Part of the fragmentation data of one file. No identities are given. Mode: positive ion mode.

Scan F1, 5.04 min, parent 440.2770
440.277 999

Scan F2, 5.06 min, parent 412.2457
57.070 324
58.065 250
257.211 999

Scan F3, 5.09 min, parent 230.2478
58.065 245
211.971 145
230.248 999

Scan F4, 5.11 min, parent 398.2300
398.230 999

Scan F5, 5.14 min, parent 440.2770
440.277 999

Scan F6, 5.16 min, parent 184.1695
86.096 64
184.170 999

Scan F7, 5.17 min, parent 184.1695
86.096 353
184.170 999

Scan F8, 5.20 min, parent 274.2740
60.044 999
256.264 637
274.274 406

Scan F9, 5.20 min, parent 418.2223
105.070 999
121.065 329
267.123 146
387.180 676
418.222 358

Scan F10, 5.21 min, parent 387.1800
387.180 999

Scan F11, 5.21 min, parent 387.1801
105.070 999
387.180 140

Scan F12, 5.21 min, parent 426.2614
426.261 999

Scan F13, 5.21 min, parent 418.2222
81.045 23
88.076 20
102.034 38
171.149 37
202.078 999
203.081 133
217.122 35
267.123 23
387.180 539
388.183 128
404.207 555
405.210 141
406.213 22
409.162 69
418.222 98

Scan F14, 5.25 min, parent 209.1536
209.118 811
209.154 999

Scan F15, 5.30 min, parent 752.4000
752.400 999

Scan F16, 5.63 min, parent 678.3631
297.242 133
678.363 999

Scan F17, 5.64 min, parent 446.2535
119.086 999
135.081 314
281.138 110
415.211 553
446.253 273

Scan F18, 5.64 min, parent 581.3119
64.591 49
566.289 72
581.312 999

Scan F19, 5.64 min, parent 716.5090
716.509 999

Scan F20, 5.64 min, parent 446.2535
81.045 29
88.076 21
102.034 27
171.149 37
202.078 999
203.081 133
203.086 20
307.248 31
415.211 440
416.215 118
432.238 565
433.241 152
434.244 25
437.193 88
438.197 23
446.253 135

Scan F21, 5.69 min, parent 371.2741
69.070 425
81.070 237
353.264 999
371.274 279

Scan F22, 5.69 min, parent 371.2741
69.070 98
353.264 999
371.274 801

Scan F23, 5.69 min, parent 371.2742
69.070 113
81.070 81
353.264 999
371.275 927

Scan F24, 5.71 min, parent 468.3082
468.308 999

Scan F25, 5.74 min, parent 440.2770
58.065 999
285.242 467
440.277 775

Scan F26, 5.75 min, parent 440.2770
58.065 999
285.242 440
440.277 763

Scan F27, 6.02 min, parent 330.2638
330.264 999

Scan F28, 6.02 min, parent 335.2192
335.220 999

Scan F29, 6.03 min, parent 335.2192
335.219 999

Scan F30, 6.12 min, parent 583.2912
454.293 999
455.296 244
456.299 35
583.291 256
